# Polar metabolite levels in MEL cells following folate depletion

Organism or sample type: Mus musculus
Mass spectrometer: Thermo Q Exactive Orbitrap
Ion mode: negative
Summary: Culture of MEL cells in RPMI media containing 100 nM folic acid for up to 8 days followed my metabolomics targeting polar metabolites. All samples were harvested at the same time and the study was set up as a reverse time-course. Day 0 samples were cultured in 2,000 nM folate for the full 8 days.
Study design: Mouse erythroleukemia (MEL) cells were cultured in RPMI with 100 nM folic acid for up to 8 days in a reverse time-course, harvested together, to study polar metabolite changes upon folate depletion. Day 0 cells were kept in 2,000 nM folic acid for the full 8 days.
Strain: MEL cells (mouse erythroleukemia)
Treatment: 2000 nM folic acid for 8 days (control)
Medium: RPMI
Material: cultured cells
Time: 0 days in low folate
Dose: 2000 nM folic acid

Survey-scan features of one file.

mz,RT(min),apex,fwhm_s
106.041,1.24,2.8e5,6
163.063,1.24,2.2e5,6
121.052,1.24,2.1e5,7
109.041,1.24,2.0e5,9
148.052,1.24,1.7e5,6
136.052,1.24,1.2e5,6
134.036,1.24,9.9e4,9
175.063,1.24,9.4e4,6
133.052,1.24,8.8e4,7
122.036,1.24,8.8e4,6
150.068,1.24,7.7e4,6
186.079,1.24,7.0e4,6
120.057,1.24,6.6e4,9
118.041,1.24,6.4e4,4
198.079,1.24,6.2e4,6
187.062,1.24,4.2e4,18
160.063,1.24,4.1e4,13
201.078,1.24,3.9e4,36
184.063,1.24,3.4e4,12
183.067,1.24,2.7e4,37
242.105,1.24,2.5e4,7
212.021,1.24,2.4e4,15
115.052,1.24,2.4e4,15
94.985,1.32,2.9e4,28
95.012,1.34,2.7e4,15
308.297,1.39,2.6e4,13
232.925,1.42,2.0e5,7
179.072,1.44,2.5e4,12
132.057,1.47,3.0e5,6
107.037,1.47,2.8e5,10
145.052,1.47,1.7e5,6
148.052,1.47,1.4e5,6
136.052,1.47,1.1e5,6
175.063,1.47,9.5e4,6
122.036,1.47,7.0e4,6
189.079,1.47,6.5e4,6
82.041,1.47,5.1e4,9
92.026,1.47,4.3e4,10
95.025,1.47,3.9e4,10
141.067,1.47,3.0e4,9
153.067,1.47,2.6e4,30
179.057,1.47,2.6e4,10
125.901,1.49,5.0e4,25
215.013,1.49,2.8e4,13
307.156,1.56,4.3e4,6
832.519,1.59,5.0e5,10
465.306,1.59,4.9e5,10
771.525,1.59,3.3e5,10
403.755,1.59,3.1e5,7
907.541,1.59,2.9e5,9
817.509,1.59,2.9e5,7
769.509,1.59,2.7e5,9
797.541,1.59,2.1e5,9
843.526,1.59,2.0e5,7
416.763,1.59,2.0e5,9
743.492,1.59,1.7e5,9
402.747,1.59,1.5e5,10
388.787,1.59,1.2e5,7
830.503,1.59,9.7e4,7
767.495,1.59,9.4e4,7
91.061,1.59,9.0e4,6
847.550,1.59,7.1e4,7
91.060,1.59,6.9e4,6
782.505,1.61,5.5e5,13
859.542,1.61,5.1e5,13
463.266,1.61,4.8e5,7
857.527,1.61,4.7e5,11
758.505,1.61,4.5e5,13
786.537,1.61,4.3e5,16
881.526,1.61,4.2e5,10
945.363,1.61,4.1e5,7
810.538,1.61,4.1e5,10
784.520,1.61,4.1e5,13
719.493,1.61,3.9e5,10
462.259,1.61,3.8e5,9
911.571,1.61,3.5e5,16
449.251,1.61,3.3e5,10
423.754,1.61,2.9e5,7
379.755,1.61,2.1e5,10
390.747,1.61,2.1e5,7
365.739,1.61,2.0e5,7
415.755,1.61,1.8e5,9
855.511,1.61,1.8e5,10
404.762,1.61,1.6e5,7
392.762,1.61,1.6e5,16
717.478,1.61,1.5e5,9
391.755,1.61,1.5e5,10
378.747,1.61,1.5e5,13
812.552,1.61,1.4e5,16
448.243,1.61,1.3e5,11
780.489,1.61,1.3e5,9
461.251,1.61,1.2e5,6
831.509,1.61,1.1e5,9
473.284,1.61,1.0e5,10
871.542,1.61,9.2e4,7
873.558,1.61,8.7e4,7
756.490,1.61,8.5e4,9
435.235,1.61,8.3e4,6
691.462,1.61,8.1e4,6
804.489,1.61,7.5e4,7
